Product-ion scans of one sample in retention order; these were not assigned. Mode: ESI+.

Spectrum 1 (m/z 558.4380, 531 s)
89.060:80 98.983:71 124.087:999 126.093:53 175.134:114 233.177:145 244.164:88 556.431:92 556.551:59 558.432:68

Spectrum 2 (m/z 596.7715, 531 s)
86.055:147 101.064:157 117.052:291 117.090:458 175.132:192 309.331:234 310.311:999 311.325:189 593.598:368 594.606:253

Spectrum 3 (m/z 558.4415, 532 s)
81.068:91 87.042:186 117.091:245 124.086:999 175.131:144 233.174:162 273.165:79 291.210:78 331.162:69 555.433:91

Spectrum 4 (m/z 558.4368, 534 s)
79.056:76 98.983:126 117.090:109 124.086:999 125.090:128 175.128:73 176.132:76 186.127:126 244.166:88 556.433:69

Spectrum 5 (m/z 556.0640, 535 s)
81.031:109 83.084:88 117.091:452 124.086:999 175.131:169 186.123:201 215.145:171 233.171:161 273.190:70 554.435:90

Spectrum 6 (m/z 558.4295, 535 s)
87.040:73 117.088:121 124.086:999 125.090:79 175.132:166 186.123:107 195.798:77 215.146:216 273.184:83 555.418:75

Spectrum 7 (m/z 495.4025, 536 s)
98.983:999 116.993:54 267.172:210 268.174:30 283.172:25 435.364:137 436.368:55 437.363:31 457.342:68

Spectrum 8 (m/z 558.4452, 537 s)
87.044:158 117.090:649 119.096:114 124.087:999 125.086:179 175.132:294 186.122:331 234.179:111 291.213:100 344.763:125

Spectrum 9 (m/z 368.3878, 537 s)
77.006:338 83.084:353 131.078:323 144.137:999 285.014:367 331.196:250 355.062:235 366.379:588

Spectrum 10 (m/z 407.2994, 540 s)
86.104:54 95.085:44 98.982:999 125.061:34 149.129:66 195.120:54 239.147:77 251.173:36 405.166:143 405.316:72

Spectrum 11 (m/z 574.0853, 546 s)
81.031:235 117.091:999 146.109:221 175.131:802 186.124:574 195.802:230 244.165:262 291.214:202 302.195:195 572.031:247

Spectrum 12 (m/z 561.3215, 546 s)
124.086:420 125.084:80 281.297:103 282.280:880 299.304:161 309.329:142 310.309:999 327.337:206 559.383:140 561.319:199

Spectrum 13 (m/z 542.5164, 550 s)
87.043:176 138.041:120 270.285:217 283.268:108 371.221:123 506.502:149 525.505:170 540.479:114 540.532:135 542.521:999

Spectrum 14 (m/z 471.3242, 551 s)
85.101:74 105.040:116 111.115:74 161.133:77 210.089:84 333.293:100 363.178:80 427.160:122 469.314:112 471.328:999

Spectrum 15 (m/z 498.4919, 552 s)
98.983:999 100.988:92 116.990:57 256.264:52 267.178:61 435.360:59 457.344:143 480.489:81 481.480:68 498.486:160

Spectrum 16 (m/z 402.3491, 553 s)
85.104:75 136.048:75 137.059:306 138.069:104 149.056:55 177.092:253 255.232:95 267.152:62 400.373:60 402.351:999

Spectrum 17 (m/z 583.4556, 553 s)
115.073:111 117.091:155 198.906:74 243.080:88 247.832:69 477.992:74 558.013:65 580.543:90 581.552:84 583.450:999

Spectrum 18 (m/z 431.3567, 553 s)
98.983:999 116.993:124 165.090:39 167.068:54 267.169:38 429.280:41 429.375:25 431.352:161

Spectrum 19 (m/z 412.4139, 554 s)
123.083:55 123.109:71 128.106:55 149.133:93 154.094:59 179.177:59 255.005:69 339.269:93 410.467:63 412.419:999

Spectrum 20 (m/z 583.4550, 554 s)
115.074:89 175.094:91 325.240:104 333.840:77 409.266:104 455.990:100 546.524:93 580.391:100 581.287:85 583.453:999

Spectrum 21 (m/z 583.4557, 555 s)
103.075:43 186.124:44 253.209:43 282.279:46 283.264:48 305.874:52 498.246:54 558.016:65 581.440:53 583.455:999

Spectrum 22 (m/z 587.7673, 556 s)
87.046:302 108.086:211 117.089:999 146.113:233 175.134:449 204.152:278 233.175:394 234.182:169 348.256:166 584.462:250

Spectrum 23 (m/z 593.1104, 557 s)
99.079:290 117.090:999 175.132:562 233.177:207 244.164:284 310.310:267 311.295:247 366.261:204 389.254:207 590.497:204

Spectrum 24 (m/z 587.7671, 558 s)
87.042:170 117.090:999 137.106:147 146.111:323 175.133:844 204.156:236 233.175:254 349.261:154 407.303:144 586.050:441

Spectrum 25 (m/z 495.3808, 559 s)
80.050:21 98.983:999 116.991:28 219.124:22 267.178:166 270.260:22 435.364:253 436.365:66 453.331:78 457.347:25

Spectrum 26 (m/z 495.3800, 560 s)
85.098:28 98.984:999 116.994:102 123.115:32 267.170:204 268.178:29 435.358:204 436.361:34 457.342:43 478.506:32

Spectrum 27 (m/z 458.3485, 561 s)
102.955:659 120.968:680 189.131:574 191.181:680 195.104:616 261.217:510 289.155:999 411.272:616 413.354:766 415.231:616

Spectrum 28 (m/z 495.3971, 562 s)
98.983:999 116.992:41 264.266:23 267.170:151 268.181:24 435.360:143 436.361:68 437.353:28 457.328:48

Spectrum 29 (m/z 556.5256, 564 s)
124.085:999 125.087:100 270.278:176 520.505:84 521.513:116 537.506:112 538.520:527 539.517:126 554.421:103 556.530:668

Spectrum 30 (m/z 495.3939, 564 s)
87.042:23 98.984:999 116.993:42 187.036:27 256.260:21 267.170:205 435.358:267 436.362:27 453.330:24 457.341:36

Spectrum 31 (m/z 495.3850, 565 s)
98.983:999 116.993:20 267.173:209 268.181:27 435.361:228 436.366:96 457.340:70 478.496:28

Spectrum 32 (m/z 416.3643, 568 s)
123.082:38 150.067:94 151.075:624 152.080:77 165.091:25 177.091:71 191.106:119 192.111:27 205.123:29 416.363:999

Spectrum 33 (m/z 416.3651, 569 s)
123.079:25 150.066:63 151.074:590 152.081:59 177.089:55 191.105:92 192.108:37 205.121:51 219.139:29 416.365:999

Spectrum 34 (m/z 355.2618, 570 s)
149.128:81 159.117:168 177.177:119 187.127:81 216.195:87 243.174:87 272.884:98 331.309:92 353.168:87 355.259:999

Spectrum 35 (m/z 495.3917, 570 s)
87.042:24 98.983:999 116.994:29 265.170:22 267.170:148 268.173:47 435.358:185 436.368:27 437.365:21 457.342:41

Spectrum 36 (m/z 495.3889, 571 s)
98.983:999 100.988:35 113.135:22 116.995:69 171.015:28 267.176:157 435.359:188 436.362:75 457.348:34 493.538:25

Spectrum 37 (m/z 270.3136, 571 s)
254.255:48 270.315:999

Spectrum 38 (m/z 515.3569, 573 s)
157.082:87 176.963:150 177.958:80 267.176:75 359.204:105 416.036:82 468.283:77 512.506:137 513.399:80 515.354:999

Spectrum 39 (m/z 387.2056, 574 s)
81.070:272 147.114:477 168.078:386 221.143:284 286.166:261 323.279:341 341.190:909 385.256:920 385.280:999 385.343:715

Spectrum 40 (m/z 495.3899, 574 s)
98.983:999 116.994:134 267.170:175 268.175:36 327.202:20 435.363:312 436.357:55 437.369:24 457.332:40 493.220:26

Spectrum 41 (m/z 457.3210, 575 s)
171.020:999 195.098:794 273.159:820 278.860:563 279.226:845 344.084:640 441.330:461 454.331:691 454.455:768 454.962:435

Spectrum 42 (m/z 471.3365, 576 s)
98.982:702 149.045:729 171.010:702 221.038:702 225.259:783 271.021:918 295.342:675 433.441:999 469.229:513 469.362:513

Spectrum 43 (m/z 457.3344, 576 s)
81.030:37 123.121:73 139.070:53 187.043:55 253.076:41 289.157:87 455.337:60 455.417:53 457.339:999

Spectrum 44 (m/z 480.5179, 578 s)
87.043:89 98.983:999 100.987:153 147.113:81 228.242:76 267.175:66 268.171:106 465.224:64 477.393:64 480.515:832

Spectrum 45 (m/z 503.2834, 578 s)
139.074:86 196.080:94 225.116:80 307.204:117 343.048:94 380.299:80 441.323:80 457.276:217 501.368:97 503.284:999

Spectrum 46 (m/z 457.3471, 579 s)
139.023:34 147.121:32 176.950:42 342.285:38 441.329:35 454.283:34 454.381:32 455.173:34 455.327:66 457.347:999

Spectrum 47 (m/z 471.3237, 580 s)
83.091:648 96.085:386 98.985:999 133.082:420 178.164:403 216.126:613 232.118:473 250.940:736 253.288:438 450.431:420

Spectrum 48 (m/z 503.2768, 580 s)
153.035:73 185.130:85 435.355:101 444.375:60 457.277:130 458.279:70 475.282:57 501.366:205 503.282:999

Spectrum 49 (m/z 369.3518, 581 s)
97.096:84 125.132:84 149.130:202 204.192:140 205.093:90 324.775:84 350.190:90 355.184:93 367.325:96 369.355:999

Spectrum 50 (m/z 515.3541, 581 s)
84.040:58 98.986:99 245.123:80 256.316:80 345.157:54 489.807:58 499.355:54 503.095:58 512.484:62 515.353:999

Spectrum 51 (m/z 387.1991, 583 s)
125.101:51 156.140:33 177.122:39 229.082:43 241.083:38 283.295:36 324.323:45 339.339:149 385.256:392 387.200:999

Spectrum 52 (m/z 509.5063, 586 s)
225.227:135 253.260:120 254.246:746 255.255:144 271.277:307 282.278:559 283.277:185 299.300:289 311.315:97 509.508:999

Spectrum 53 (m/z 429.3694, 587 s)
149.092:30 163.113:35 165.090:338 166.094:82 177.089:106 191.106:53 201.128:34 205.122:42 427.304:182 429.373:999

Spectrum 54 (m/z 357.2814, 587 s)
119.084:114 161.131:188 167.106:96 181.124:76 215.178:142 310.320:98 338.344:107 339.298:94 355.281:87 357.279:999

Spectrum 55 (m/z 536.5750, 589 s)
87.041:111 101.068:190 281.293:478 282.276:999 283.279:337 284.290:190 373.127:115 489.246:105 533.322:167 536.574:724

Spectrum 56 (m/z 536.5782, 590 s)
98.983:67 102.125:86 281.292:76 282.280:453 283.283:171 284.296:55 299.309:55 533.332:97 534.338:59 536.577:999

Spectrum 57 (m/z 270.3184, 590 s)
85.098:40 113.135:54 141.948:67 230.141:62 251.203:56 270.315:999

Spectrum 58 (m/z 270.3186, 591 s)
85.096:22 95.072:32 108.034:29 127.146:27 151.149:43 230.134:29 253.116:23 270.315:999

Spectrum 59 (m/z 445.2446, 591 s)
165.163:92 167.182:101 191.138:72 315.090:83 353.236:131 400.236:101 417.387:86 443.290:197 443.334:268 445.242:999

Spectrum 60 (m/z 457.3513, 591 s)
152.996:714 207.085:928 289.150:856 291.112:928 299.057:714 303.805:678 397.328:749 415.235:999 416.316:714 454.517:785

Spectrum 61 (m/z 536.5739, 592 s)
264.265:234 281.295:114 282.277:407 283.282:137 299.308:237 300.310:118 371.096:101 479.327:99 520.508:131 536.576:999

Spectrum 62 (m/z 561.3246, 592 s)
124.085:701 263.249:102 282.271:131 310.308:337 516.315:112 517.157:92 559.384:838 559.456:89 559.522:208 561.330:999

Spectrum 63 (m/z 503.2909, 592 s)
98.983:166 109.028:166 153.006:173 264.210:250 281.062:198 399.226:211 457.277:999 458.277:512 485.335:173 501.344:634

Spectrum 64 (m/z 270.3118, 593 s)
146.076:36 185.098:43 227.254:45 270.314:999

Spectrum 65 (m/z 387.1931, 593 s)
149.021:68 168.070:93 317.246:68 338.374:88 341.192:156 385.220:152 385.259:544 385.298:72 385.335:113 387.198:999

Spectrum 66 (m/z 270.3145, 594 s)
85.097:55 113.096:51 151.113:57 217.189:43 229.134:32 251.198:55 270.317:999

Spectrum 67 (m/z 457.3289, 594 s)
99.040:552 159.117:328 216.167:373 339.225:462 372.369:373 392.303:582 411.276:582 455.342:820 455.380:343 455.424:999

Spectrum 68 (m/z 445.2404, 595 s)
139.077:90 165.086:64 265.089:69 359.022:64 400.241:66 429.096:90 443.195:95 443.291:206 443.336:323 445.243:999

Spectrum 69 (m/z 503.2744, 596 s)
87.055:425 88.049:350 98.985:437 255.233:350 262.168:350 341.197:337 357.183:337 459.291:624 501.340:999 501.417:412

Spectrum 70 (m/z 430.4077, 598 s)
98.983:999 121.097:376 165.089:456 174.102:224 177.163:288 191.106:304 301.252:224 415.252:208 428.261:304 428.308:991

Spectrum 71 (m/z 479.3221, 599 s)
98.983:999 124.935:85 142.951:65 220.211:53 267.166:173 299.332:62 315.223:55 435.359:154 436.363:141 479.329:526

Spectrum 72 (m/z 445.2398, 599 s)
177.097:82 286.142:87 336.411:73 399.234:307 400.242:196 403.030:67 407.344:58 443.297:410 443.727:56 445.239:999

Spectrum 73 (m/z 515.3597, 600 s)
267.178:40 331.834:35 457.345:43 474.332:40 512.031:54 512.418:36 512.512:106 513.371:59 513.538:56 515.355:999

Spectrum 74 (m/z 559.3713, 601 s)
87.042:227 123.086:158 124.086:999 167.068:104 175.160:139 191.067:123 373.096:112 457.276:123 556.392:177 557.411:127

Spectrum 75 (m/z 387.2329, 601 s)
133.073:129 174.991:124 177.162:83 283.152:226 321.135:152 341.186:308 383.818:111 385.095:87 385.129:138 385.258:999

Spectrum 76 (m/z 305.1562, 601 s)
113.059:110 271.729:154 303.138:189 305.158:999

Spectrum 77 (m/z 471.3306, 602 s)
165.086:41 239.153:81 262.187:106 430.323:58 456.274:44 466.900:37 468.361:41 469.444:62 471.324:999

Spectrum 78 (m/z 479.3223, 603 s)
88.049:53 98.982:609 116.993:104 124.938:79 267.172:316 283.265:71 301.188:53 435.356:173 436.352:125 479.325:999

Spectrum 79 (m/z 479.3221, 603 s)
98.983:825 210.086:50 267.175:234 268.167:56 283.267:60 311.140:68 435.361:47 477.282:59 477.411:49 479.323:999

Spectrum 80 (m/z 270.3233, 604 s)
85.103:999 125.070:678 148.079:749 172.168:607 176.093:571 227.215:856

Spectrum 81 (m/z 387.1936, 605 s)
161.072:66 217.100:88 283.148:130 319.001:88 338.289:63 341.196:243 384.166:77 385.249:284 385.293:196 387.195:999

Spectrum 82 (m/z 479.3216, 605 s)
81.066:43 87.043:40 98.982:999 116.996:85 267.160:34 267.176:50 435.356:93 436.376:169 477.409:36 479.321:923

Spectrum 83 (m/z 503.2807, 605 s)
88.043:44 328.183:32 372.250:56 397.292:45 457.277:113 458.289:47 459.297:45 501.334:92 501.377:160 503.278:999

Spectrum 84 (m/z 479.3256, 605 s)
98.982:554 267.171:112 268.180:84 311.141:71 329.145:54 359.240:58 422.041:50 435.366:68 436.370:144 479.322:999

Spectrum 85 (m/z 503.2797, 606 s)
80.050:66 194.083:58 247.062:85 399.254:50 411.276:58 457.281:140 463.400:58 500.416:77 501.346:124 503.282:999

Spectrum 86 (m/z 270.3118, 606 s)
85.102:47 169.080:45 215.043:30 223.033:45 243.135:48 252.007:56 254.254:50 268.047:77 270.316:999

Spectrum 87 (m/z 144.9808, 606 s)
98.949:55 121.966:999 131.959:309 144.981:246

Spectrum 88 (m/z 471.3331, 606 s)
233.172:44 283.175:48 423.341:60 442.249:48 468.266:42 469.105:44 469.192:56 469.240:50 469.304:64 471.330:999

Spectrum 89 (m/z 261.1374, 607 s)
124.088:999 174.081:732 219.066:566 219.137:832

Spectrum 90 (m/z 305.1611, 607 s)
80.946:49 113.047:72 115.073:60 131.083:92 138.049:46 140.993:121 303.141:83 303.199:83 303.310:83 305.157:999

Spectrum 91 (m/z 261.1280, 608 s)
90.951:68 191.092:45 203.130:40 232.731:45 259.163:49 259.288:131 261.131:999

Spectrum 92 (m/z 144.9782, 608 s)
103.953:54 121.965:999 122.968:58 123.961:58 131.960:136 144.981:246

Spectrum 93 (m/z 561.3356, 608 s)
123.087:71 124.085:167 209.113:57 264.248:54 282.310:52 313.202:60 503.319:62 515.309:80 559.382:999 559.515:150

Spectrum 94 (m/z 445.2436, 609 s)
140.076:41 234.222:64 325.158:41 360.036:63 379.368:41 399.243:97 442.439:49 443.268:59 443.309:186 445.243:999

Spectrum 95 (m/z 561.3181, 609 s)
115.080:63 124.098:75 125.081:93 165.093:67 310.317:142 469.313:90 515.319:82 530.510:73 559.382:999 559.523:256

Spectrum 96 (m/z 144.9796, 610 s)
121.966:999 122.970:61 131.961:192 133.959:40 144.982:756

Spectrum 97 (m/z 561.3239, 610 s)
124.087:188 125.078:49 203.128:44 264.269:81 282.278:114 310.309:102 515.323:54 559.381:903 559.516:190 561.323:999

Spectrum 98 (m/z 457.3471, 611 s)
123.113:47 240.862:58 293.133:43 309.120:43 373.366:54 412.267:35 455.149:49 455.335:157 455.424:165 457.341:999

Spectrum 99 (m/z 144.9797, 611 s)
121.966:999 131.963:127 144.980:107

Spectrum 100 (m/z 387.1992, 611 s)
216.100:54 229.195:40 270.897:59 340.348:44 341.181:105 371.213:63 385.225:50 385.257:289 385.369:65 387.198:999

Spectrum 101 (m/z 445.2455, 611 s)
149.098:44 331.263:36 341.195:28 399.241:87 400.239:39 428.315:34 429.371:46 443.304:157 445.239:999

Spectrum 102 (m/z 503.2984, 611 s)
287.127:184 400.243:369 411.270:233 416.231:213 439.027:155 443.326:175 457.273:621 458.277:155 482.393:184 501.341:999

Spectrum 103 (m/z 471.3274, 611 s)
98.976:44 333.122:43 409.223:46 423.947:41 430.979:59 468.357:51 468.479:40 469.312:106 469.354:60 471.330:999

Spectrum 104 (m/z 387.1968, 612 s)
111.119:65 191.179:35 325.325:33 341.191:163 342.195:44 343.012:30 371.215:28 385.182:41 385.275:175 387.199:999

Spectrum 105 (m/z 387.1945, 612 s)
110.033:53 121.103:65 168.073:59 283.141:53 320.906:51 341.197:143 385.215:67 385.258:242 385.298:124 387.199:999

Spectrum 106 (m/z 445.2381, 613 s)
149.057:49 183.059:53 204.084:58 227.069:47 249.182:49 341.197:49 399.235:57 443.286:177 443.337:204 445.239:999

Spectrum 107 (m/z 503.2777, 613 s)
221.822:86 457.214:49 457.282:78 457.402:47 483.035:65 500.439:49 501.163:47 501.303:92 501.331:95 503.281:999

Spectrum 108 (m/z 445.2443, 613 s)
159.005:21 225.070:28 359.018:26 399.236:21 404.123:32 442.700:28 443.259:59 443.298:151 443.340:142 445.242:999

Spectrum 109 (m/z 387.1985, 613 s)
191.023:45 207.034:57 207.194:42 283.146:47 297.840:68 301.297:61 320.013:53 341.194:148 385.252:295 387.198:999

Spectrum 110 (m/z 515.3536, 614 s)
283.260:53 348.918:41 467.339:48 470.317:92 511.794:41 512.497:101 513.351:48 513.368:73 513.414:51 515.356:999

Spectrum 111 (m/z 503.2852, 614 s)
133.030:43 315.148:40 369.162:42 399.236:42 457.285:134 458.281:47 500.452:40 501.256:50 501.360:235 503.283:999

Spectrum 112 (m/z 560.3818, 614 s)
87.042:182 124.088:635 125.091:505 249.195:217 310.311:200 515.313:329 515.367:300 528.735:223 557.361:200 560.381:999

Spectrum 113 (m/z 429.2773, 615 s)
201.145:96 203.180:62 266.875:76 311.294:45 318.258:45 381.263:47 409.196:60 427.236:145 427.303:999 429.281:560

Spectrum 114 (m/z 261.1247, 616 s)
90.976:100 110.019:52 164.104:46 261.127:999

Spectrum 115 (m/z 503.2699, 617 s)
99.078:300 121.105:311 185.134:344 327.315:400 429.269:333 434.258:344 457.283:999 458.274:366 459.223:355 501.339:877

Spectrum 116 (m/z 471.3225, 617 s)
96.923:48 254.186:56 424.327:44 425.221:46 430.319:55 441.973:46 468.989:46 469.314:51 469.383:65 471.329:999

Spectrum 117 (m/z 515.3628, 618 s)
256.265:39 396.280:37 411.279:62 457.338:37 469.306:45 479.423:62 512.511:63 512.537:53 513.376:79 515.357:999

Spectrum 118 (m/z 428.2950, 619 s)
105.069:958 139.076:915 171.015:874 189.072:874 205.122:958 371.320:999 381.268:749 386.992:791

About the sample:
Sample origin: Homo sapiens
Instrument: maXis impact HD
Material: stool (fecal swab)
Extract: 90% ethanol-water
Method: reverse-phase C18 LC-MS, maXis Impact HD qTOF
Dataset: American Gut Phase 1 - Metabolomics
Repository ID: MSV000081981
